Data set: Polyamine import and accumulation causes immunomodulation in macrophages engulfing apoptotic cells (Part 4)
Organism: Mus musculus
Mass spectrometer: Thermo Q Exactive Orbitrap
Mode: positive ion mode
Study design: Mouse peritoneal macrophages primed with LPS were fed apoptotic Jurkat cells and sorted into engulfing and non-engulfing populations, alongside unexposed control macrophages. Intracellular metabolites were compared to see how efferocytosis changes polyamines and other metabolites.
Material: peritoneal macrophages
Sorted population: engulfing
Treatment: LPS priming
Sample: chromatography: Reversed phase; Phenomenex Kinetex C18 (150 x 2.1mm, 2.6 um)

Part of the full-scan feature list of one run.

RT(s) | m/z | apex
99 | 372.022 | 1.3e5
99 | 393.001 | 1.1e5
99 | 369.024 | 8.5e4
99 | 158.154 | 4.9e4
99 | 110.519 | 4.8e4
99 | 85.051 | 4.6e4
99 | 317.084 | 3.6e4
99 | 119.037 | 3.5e4
99 | 346.017 | 9.3e4
99 | 370.023 | 8.6e4
99 | 247.092 | 5.5e4
99 | 139.050 | 4.5e4
99 | 191.971 | 3.7e4
100 | 75.045 | 3.0e5
100 | 108.518 | 2.1e5
100 | 142.061 | 6.5e4
100 | 131.070 | 4.7e4
100 | 371.019 | 9.3e5
100 | 125.071 | 6.5e5
100 | 186.956 | 3.7e5
100 | 161.969 | 3.1e5
100 | 110.522 | 2.8e5
100 | 210.112 | 2.4e5
100 | 144.077 | 2.2e5
100 | 180.138 | 1.6e5
100 | 116.972 | 1.3e5
100 | 354.011 | 1.1e5
100 | 163.965 | 1.1e5
100 | 388.046 | 1.1e5
100 | 140.961 | 7.3e4
100 | 175.012 | 6.9e4
100 | 101.509 | 6.4e4
100 | 82.066 | 5.0e4
100 | 373.015 | 4.8e4
100 | 104.046 | 4.6e4
100 | 141.055 | 4.5e4
100 | 118.967 | 4.4e4
100 | 350.021 | 4.3e4
101 | 156.138 | 3.9e5
101 | 111.056 | 3.8e5
101 | 135.970 | 9.6e4
101 | 220.117 | 8.4e4
101 | 138.102 | 7.5e4
101 | 139.098 | 4.9e4
101 | 222.112 | 2.7e5
101 | 196.154 | 9.2e4
101 | 238.143 | 6.5e4
101 | 204.966 | 5.6e4
101 | 129.055 | 5.1e4
101 | 69.071 | 3.7e4
101 | 208.133 | 5.2e5
101 | 247.166 | 4.8e5
101 | 100.510 | 4.1e5
101 | 235.000 | 3.3e5
101 | 143.959 | 1.8e5
101 | 165.113 | 1.7e5
101 | 148.087 | 9.3e4
101 | 250.972 | 7.6e4
101 | 150.102 | 7.2e4
102 | 99.513 | 1.1e6
102 | 199.987 | 7.9e5
102 | 166.097 | 3.3e5
102 | 276.026 | 2.5e5
102 | 236.128 | 2.2e5
102 | 223.107 | 1.3e5
102 | 112.967 | 1.2e5
102 | 109.516 | 9.4e4
102 | 253.010 | 8.5e4
102 | 145.954 | 7.9e4
102 | 136.087 | 7.8e4
102 | 163.098 | 6.9e4
102 | 195.122 | 1.2e6
102 | 240.180 | 4.5e5
102 | 208.190 | 3.0e5
102 | 230.139 | 1.8e5
102 | 326.206 | 1.6e5
102 | 122.097 | 1.6e5
102 | 203.139 | 1.1e5
102 | 356.009 | 5.4e4
102 | 247.128 | 7.8e5
102 | 200.972 | 5.0e5
102 | 261.144 | 4.3e5
102 | 340.464 | 2.2e5
102 | 252.972 | 1.4e5
102 | 236.956 | 7.6e4
102 | 295.994 | 7.4e4
102 | 154.086 | 5.2e4
103 | 153.139 | 1.4e6
103 | 239.148 | 1.2e6
103 | 115.964 | 8.8e5
103 | 229.154 | 7.9e5
103 | 256.175 | 6.5e5
103 | 284.206 | 4.0e5
103 | 110.522 | 3.7e5
103 | 117.960 | 3.3e5
103 | 123.092 | 3.0e5
103 | 133.975 | 2.4e5
103 | 142.991 | 1.5e5
103 | 227.982 | 1.3e5
103 | 125.972 | 7.2e4
